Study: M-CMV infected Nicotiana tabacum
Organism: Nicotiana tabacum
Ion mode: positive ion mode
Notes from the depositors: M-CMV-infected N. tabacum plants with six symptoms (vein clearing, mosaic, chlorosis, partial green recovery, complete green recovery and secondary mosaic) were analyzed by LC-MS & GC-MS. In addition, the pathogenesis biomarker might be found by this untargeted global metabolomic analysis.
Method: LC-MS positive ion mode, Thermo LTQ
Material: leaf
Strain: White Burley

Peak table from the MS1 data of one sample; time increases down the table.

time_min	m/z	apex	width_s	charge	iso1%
3.83	312.4	3.1e4	2	-	-
3.83	283.3	2.9e4	3	-	-
3.83	290.2	2.0e4	3	-	-
3.83	408.3	1.4e4	6	-	-
3.83	298.2	2.8e4	2	-	-
3.83	489.7	1.4e4	6	-	-
3.84	185.1	6.1e4	4	-	-
3.84	149.1	4.7e4	3	-	-
3.84	371.2	1.3e4	3	-	-
3.85	258.1	5.7e4	3	-	-
3.85	233.3	3.7e4	5	-	-
3.85	251.2	3.5e4	2	-	-
3.85	241.1	3.1e4	3	-	-
3.85	268.1	3.1e4	2	-	-
3.85	273.2	2.7e4	2	-	-
3.85	376.3	2.6e4	3	-	-
3.85	252.2	1.4e4	4	-	-
3.85	253.3	1.4e4	10	-	-
3.85	599.1	1.3e4	2	-	-
3.85	325.5	1.3e4	3	-	-
3.86	383.4	3.5e4	2	-	-
3.86	361.4	2.6e4	2	-	-
3.86	345.2	2.6e4	2	-	-
3.86	384.4	2.2e4	2	-	-
3.86	381.3	2.1e4	2	-	-
3.86	382.3	1.9e4	4	-	-
3.86	346.3	1.9e4	2	-	-
3.86	257.4	1.8e4	8	-	-
3.86	319.2	6.5e4	2	-	-
3.86	377.1	6.2e4	2	-	-
3.86	259.2	5.1e4	2	-	-
3.86	218.1	4.9e4	4	-	-
3.86	188.1	3.9e4	3	-	-
3.86	320.2	2.7e4	2	-	-
3.86	266.1	2.0e4	3	-	-
3.86	341.2	1.9e4	3	-	-
3.86	263.2	1.8e4	3	-	-
3.86	534.3	1.8e4	4	-	-
3.86	827.1	1.6e4	2	-	-
3.86	705.4	1.5e4	3	-	-
3.87	186.1	5.4e4	12	-	-
3.87	388.2	3.7e4	2	-	-
3.87	445.4	2.8e4	2	1	43
3.87	487.5	1.6e4	2	-	-
3.88	821.2	3.9e4	2	1	69
3.88	843.5	2.1e4	3	1	46
3.88	554.4	1.9e4	4	-	-
3.88	397.4	1.9e4	2	-	-
3.88	398.4	1.6e4	4	-	-
3.88	311.6	1.3e4	7	-	-
3.89	838.0	5.1e4	2	-	-
3.89	823.2	4.9e4	1	-	-
3.89	313.2	2.8e4	2	-	-
3.89	316.1	1.8e4	4	-	-
3.89	956.6	1.5e4	2	-	-
3.89	468.3	1.5e4	5	-	-
3.89	839.5	1.4e4	4	-	-
3.90	472.4	1.9e4	4	-	-
3.90	456.5	1.8e4	3	-	-
3.91	389.3	5.4e4	2	-	-
3.91	390.4	4.5e4	2	-	-
3.91	232.0	2.6e4	4	-	-
3.92	171.2	5.8e4	3	-	-
3.93	467.6	3.7e4	2	-	-
3.93	510.6	3.2e4	2	1	46
3.93	193.2	3.0e4	3	-	-
3.93	519.2	2.9e4	2	-	-
3.93	442.8	2.3e4	1	1	44
3.93	756.5	1.7e4	2	1	55
3.93	339.3	1.3e4	7	-	-
3.93	319.1	5.9e4	2	-	-
3.93	477.5	2.6e4	2	1	37
3.93	405.2	2.0e4	2	-	-
3.93	119.0	1.9e4	30	-	-
3.93	363.3	1.8e4	2	-	-
3.93	335.3	1.7e4	5	-	-
3.94	246.3	5.3e4	2	-	-
3.94	476.4	3.4e4	3	-	-
3.94	362.3	3.3e4	2	-	-
3.94	160.2	2.2e4	13	-	-
3.94	414.1	2.1e4	3	-	-
3.94	247.2	1.7e4	3	-	-
3.94	364.2	1.7e4	2	-	-
3.94	475.6	1.3e4	2	-	-
3.94	582.1	1.3e4	6	-	-
3.95	92.2	3.7e4	15	-	-
3.96	355.3	3.4e4	3	-	-
3.96	351.2	2.9e4	2	-	-
3.96	356.3	2.4e4	3	-	-
3.96	333.3	2.4e4	2	-	-
3.96	352.1	2.1e4	2	1	33
3.96	179.1	2.0e4	13	-	-
3.96	306.2	1.6e4	4	-	-
3.96	357.3	1.6e4	7	-	-
3.96	334.3	1.5e4	3	-	-
3.96	482.8	1.3e4	6	-	-
3.96	211.1	5.9e4	2	-	-
3.96	189.1	2.5e4	2	-	-
3.96	255.1	2.0e4	2	-	-
3.96	293.3	1.8e4	7	-	-
3.96	367.3	1.7e4	4	-	-
3.96	452.3	1.4e4	3	-	-
3.97	238.2	4.1e4	2	-	-
3.97	489.5	2.6e4	3	1	40
3.98	218.1	4.9e4	3	-	-
3.98	219.1	2.1e4	3	-	-
3.98	147.1	2.0e4	34	-	-
3.98	214.1	1.8e4	3	-	-
3.99	213.1	3.3e4	4	-	-
3.99	299.4	1.5e4	3	-	-
3.99	303.2	6.5e4	2	-	-
3.99	604.2	6.1e4	2	1	47
3.99	300.3	5.3e4	3	-	-
3.99	603.2	4.6e4	2	-	-
3.99	326.3	4.6e4	2	1	33
3.99	262.0	4.2e4	3	-	-
3.99	294.4	2.8e4	3	-	-
3.99	527.8	2.6e4	3	-	-
3.99	402.2	2.0e4	3	-	-
3.99	497.0	1.5e4	2	-	-
4.00	323.4	3.5e4	2	-	-
4.00	624.3	2.8e4	2	-	-
4.00	602.0	2.0e4	3	-	-
4.00	404.3	1.9e4	2	-	-
4.00	401.2	1.6e4	3	-	-
4.01	242.1	4.4e4	3	-	-
4.01	317.3	2.5e4	3	-	-
4.01	522.5	2.1e4	2	-	-
4.01	336.1	1.3e4	3	-	-
4.01	295.3	4.6e4	15	-	-
4.01	212.1	3.4e4	8	-	-
4.01	187.0	2.9e4	29	-	-
4.01	361.3	2.5e4	2	-	-
4.01	289.2	1.6e4	4	-	-
4.01	511.4	1.5e4	3	-	-
4.01	408.2	1.4e4	10	-	-
4.01	338.2	1.3e4	5	-	-
4.01	454.3	1.3e4	2	-	-
4.02	839.5	5.1e4	3	1	65
4.02	841.0	4.3e4	2	-	-
4.02	366.4	2.0e4	2	-	-
4.02	355.9	1.5e4	5	-	-
4.02	453.5	1.5e4	4	-	-
4.03	225.1	6.8e4	2	-	-
4.03	282.2	4.5e4	3	-	-
4.03	247.2	3.9e4	3	-	-
4.03	308.1	3.9e4	2	-	-
4.03	287.1	3.8e4	4	-	-
4.03	346.1	3.6e4	2	-	-
4.03	226.2	3.1e4	3	-	-
4.03	281.3	2.5e4	2	-	-
4.03	248.1	1.6e4	4	-	-
4.03	313.3	1.6e4	1	-	-
4.04	224.1	7.1e4	3	-	-
4.04	221.1	1.5e4	1	-	-
4.04	297.0	1.4e4	15	-	-
4.04	290.2	1.4e4	4	-	-
4.04	230.1	2.3e4	4	-	-
4.04	316.1	2.3e4	3	-	-
4.04	378.3	2.0e4	2	-	-
4.04	474.4	1.4e4	6	-	-
4.05	459.3	6.6e4	3	1	34
4.05	481.5	4.4e4	2	1	38
4.05	475.4	4.4e4	3	-	-
4.05	413.4	2.1e4	4	-	-
4.06	476.0	5.4e4	3	1	20
4.06	473.5	2.6e4	3	-	-
4.06	373.4	1.7e4	2	-	-
4.06	525.5	1.6e4	3	-	-
4.07	822.6	7.1e4	3	-	-
4.07	548.3	6.2e4	2	1	40
4.07	292.3	2.9e4	3	-	-
4.07	523.5	2.2e4	2	1	36
4.07	283.3	2.2e4	6	-	-
4.07	524.4	2.1e4	8	-	-
4.07	533.4	1.9e4	4	-	-
4.07	805.4	1.8e4	3	-	-
4.07	553.4	1.7e4	2	1	37
4.07	101.0	1.7e4	20	-	-
4.07	368.4	1.6e4	3	-	-
4.07	334.2	1.5e4	4	-	-
4.07	514.3	1.4e4	5	-	-
4.07	399.3	1.4e4	4	-	-
4.07	245.1	1.3e4	7	-	-
4.07	192.1	3.5e4	3	-	-
4.07	189.2	1.9e4	6	-	-
4.07	520.3	1.4e4	3	-	-
4.08	308.1	3.1e4	2	-	-
4.08	233.1	1.7e4	6	-	-
4.08	125.0	1.5e4	13	-	-
4.09	392.2	2.0e4	3	-	-
4.09	277.3	1.4e4	4	-	-
4.09	981.5	2.1e4	4	1	81
4.11	242.1	5.3e4	4	-	-
4.11	235.1	4.0e4	4	-	-
4.11	644.4	2.0e4	2	-	-
4.11	243.3	1.9e4	3	-	-
4.12	249.3	5.6e4	2	-	-
4.12	837.1	5.5e4	2	-	-
4.12	268.1	2.2e4	2	-	-
4.12	269.2	2.1e4	4	-	-
4.12	227.1	2.6e4	5	-	-
4.13	484.2	1.3e4	5	-	-
4.14	208.2	2.9e4	2	-	-
4.14	633.5	1.4e4	2	1	50
4.14	298.2	1.4e4	4	-	-
4.15	233.3	3.2e4	3	-	-
4.15	251.1	3.0e4	2	-	-
4.16	92.3	2.9e4	6	-	-
4.16	492.2	1.5e4	3	-	-
4.17	293.4	2.3e4	2	-	-
4.17	308.4	2.0e4	3	-	-
4.17	751.6	1.5e4	3	-	-
4.17	493.4	1.3e4	3	-	-
4.18	531.3	4.8e4	2	1	46
4.18	294.1	4.6e4	2	-	-
4.18	309.1	4.4e4	3	-	-
4.18	389.4	3.3e4	3	-	-
4.18	216.1	2.8e4	2	-	-
4.18	390.4	2.5e4	3	-	-
4.18	525.5	2.2e4	3	-	-
4.18	340.2	2.1e4	3	-	-
4.18	436.3	1.8e4	3	-	-
4.18	827.5	1.8e4	2	-	-
4.18	575.2	1.6e4	3	-	-
4.18	584.2	1.6e4	3	-	-
4.18	310.1	1.6e4	2	-	-
4.18	583.4	1.6e4	2	-	-
4.18	238.2	1.4e4	2	-	-
4.18	345.4	1.4e4	3	-	-
4.18	299.2	1.3e4	5	-	-
4.18	552.4	1.3e4	3	-	-
4.18	241.2	4.2e4	2	-	-
4.18	483.1	3.9e4	3	-	-
4.18	353.2	2.2e4	2	-	-
4.18	968.9	2.1e4	3	-	-
4.18	828.6	1.8e4	9	-	-
4.18	499.7	1.8e4	2	-	-
4.18	441.4	1.3e4	4	-	-
4.19	805.3	5.8e4	2	1	39
4.19	555.5	4.1e4	3	1	46
4.19	642.5	3.1e4	3	-	-
4.19	606.1	1.9e4	2	-	-
4.20	592.2	4.7e4	2	-	-
4.20	593.2	3.6e4	2	-	-
4.20	634.2	2.2e4	3	1	52
4.20	331.3	1.8e4	3	-	-
4.20	368.3	1.3e4	5	-	-
4.21	837.2	2.0e4	2	-	-
4.21	347.3	1.7e4	2	-	-
4.22	407.1	4.2e4	2	-	-
4.22	402.2	3.6e4	2	-	-
4.22	226.2	2.4e4	3	-	-
4.22	412.5	2.3e4	3	-	-
4.22	240.2	1.7e4	6	-	-
4.22	217.2	7.2e4	3	-	-
4.22	341.4	5.8e4	3	-	-
4.22	194.2	4.2e4	3	-	-
4.22	489.6	2.8e4	4	-	-
4.22	404.5	2.3e4	2	-	-
4.22	356.3	2.2e4	3	-	-
4.22	523.3	1.8e4	4	-	-
4.22	399.3	1.3e4	4	-	-
4.22	282.2	1.3e4	3	-	-
4.23	405.6	3.4e4	3	-	-
4.23	255.2	3.3e4	2	-	-
4.23	522.3	3.0e4	3	-	-
4.23	523.5	1.8e4	4	-	-
4.23	276.2	1.5e4	5	-	-
4.24	273.9	3.5e4	2	-	-
4.24	277.1	1.8e4	3	-	-
4.24	257.2	1.8e4	3	-	-
4.25	744.2	2.9e4	3	-	-
4.25	259.2	1.9e4	2	-	-
4.25	859.5	1.8e4	3	1	62
4.25	740.4	1.4e4	3	-	-
4.25	854.0	1.3e4	3	-	-
4.25	298.2	1.3e4	6	-	-
4.26	362.2	3.0e4	7	-	-
4.26	260.2	2.4e4	3	-	-
4.26	375.4	2.4e4	3	-	-
4.26	836.8	2.4e4	3	1	43
4.26	291.2	2.0e4	3	-	-
4.26	821.3	1.8e4	4	-	-
4.26	367.3	1.7e4	5	-	-
4.26	432.4	1.6e4	3	-	-
4.26	155.1	1.3e4	6	-	-
4.26	446.5	1.3e4	3	-	-
4.26	554.4	5.4e4	2	-	-
4.26	238.2	4.2e4	2	-	-
4.26	295.1	3.0e4	1	-	-
4.26	728.2	1.8e4	5	1	46
4.26	733.6	1.3e4	4	-	-
4.27	237.2	4.0e4	2	-	-
4.27	406.3	2.2e4	3	-	-
4.28	346.3	2.4e4	2	-	-
4.28	492.3	1.9e4	3	-	-
4.28	103.1	1.4e4	14	-	-
4.28	954.5	6.1e4	2	1	79
4.28	433.4	3.6e4	2	-	-
4.28	749.6	2.2e4	3	1	43
4.28	267.4	1.4e4	4	-	-
4.28	976.8	1.4e4	2	-	-
4.29	295.5	3.6e4	4	-	-
4.29	640.2	2.7e4	2	1	29
4.29	133.0	2.4e4	23	-	-
4.29	273.3	2.1e4	3	-	-
4.29	807.5	2.0e4	3	1	55
4.29	824.6	1.8e4	5	-	-
4.29	829.6	1.6e4	2	-	-
4.29	742.5	1.6e4	7	-	-
4.29	645.5	1.4e4	7	1	37
4.30	797.3	1.8e4	3	-	-
4.30	294.3	1.6e4	4	-	-
4.31	86.4	4.9e4	4	-	-
4.31	824.3	2.1e4	4	-	-
4.31	826.4	2.0e4	5	-	-
4.31	859.7	1.4e4	6	-	-
4.31	497.4	1.3e4	2	-	-
4.31	494.4	1.3e4	5	-	-
4.31	323.3	6.3e4	2	-	-
4.31	283.2	1.5e4	4	-	-
4.31	266.2	1.3e4	6	-	-
4.31	880.5	1.3e4	6	-	-
4.32	519.4	1.4e4	4	-	-
4.32	440.4	1.4e4	3	-	-
4.33	405.3	3.3e4	2	-	-
4.33	226.1	3.0e4	2	-	-
4.33	390.2	2.7e4	2	-	-
4.33	225.2	2.1e4	10	-	-
4.33	389.3	1.7e4	2	-	-
4.33	466.4	1.6e4	6	-	-
4.33	300.3	3.3e4	2	-	-
4.33	404.3	1.9e4	4	-	-
4.33	466.1	1.7e4	5	-	-
4.34	488.2	3.8e4	2	-	-
4.34	190.1	3.6e4	3	-	-
4.34	381.3	2.9e4	2	-	-
4.34	315.3	2.4e4	2	-	-
4.34	286.3	2.1e4	3	-	-
4.34	493.4	2.1e4	3	-	-
4.36	331.3	2.9e4	2	-	-
4.36	330.3	2.8e4	2	-	-
4.36	587.5	2.3e4	4	-	-
4.36	317.4	1.9e4	7	-	-
4.36	578.6	1.3e4	3	-	-
4.36	332.4	1.3e4	3	-	-
4.36	334.5	4.2e4	3	-	-
4.36	251.2	2.1e4	3	-	-
4.36	598.2	1.4e4	5	-	-
4.37	206.1	3.6e4	3	-	-
4.37	805.4	2.8e4	2	-	-
4.37	377.3	2.7e4	3	-	-
4.37	189.1	2.4e4	10	-	-
4.37	211.2	2.1e4	3	-	-
4.37	413.5	1.7e4	11	-	-
4.37	827.5	1.5e4	3	1	79
4.37	881.1	1.3e4	4	-	-
4.37	422.4	1.3e4	3	-	-
4.38	378.4	1.5e4	3	-	-
4.38	371.5	1.4e4	4	-	-
4.38	365.4	1.3e4	5	-	-
4.39	216.1	2.7e4	4	-	-
4.39	202.2	6.9e4	3	-	-
4.39	582.2	3.1e4	6	1	48
4.39	492.4	2.5e4	2	-	-
4.39	428.3	2.2e4	3	-	-
4.40	381.4	5.2e4	3	1	37
4.40	880.2	1.7e4	15	-	-
4.41	278.5	4.3e4	3	-	-
4.41	246.2	3.1e4	2	-	-
4.41	295.2	2.6e4	6	-	-
4.41	291.3	1.9e4	2	-	-
4.41	308.2	1.5e4	4	-	-
4.41	758.4	1.5e4	5	-	-
4.42	344.2	1.5e4	6	-	-
4.42	380.2	1.3e4	4	-	-
4.42	285.2	1.3e4	6	-	-
4.42	385.4	1.3e4	3	-	-
4.42	295.9	3.4e4	12	-	-
4.42	258.1	1.9e4	3	-	-
4.42	812.7	1.5e4	6	1	65
4.42	351.7	1.5e4	3	-	-
4.43	824.5	3.9e4	2	1	41
4.43	850.8	1.9e4	2	-	-
4.44	502.2	1.7e4	4	-	-
4.44	275.0	1.3e4	2	-	-
4.45	860.6	1.4e4	5	-	-
4.45	268.1	5.0e4	2	-	-
4.45	851.3	3.1e4	3	1	39
4.45	483.3	2.8e4	4	-	-
4.45	251.2	2.5e4	3	-	-
4.45	860.3	2.0e4	3	-	-
4.45	376.3	2.0e4	3	-	-
4.45	581.6	1.9e4	10	-	-
4.45	845.6	1.7e4	2	1	43
4.46	374.2	4.4e4	2	-	-
4.46	358.3	2.4e4	2	-	-
4.46	324.2	1.9e4	3	-	-
4.46	329.3	1.9e4	4	-	-
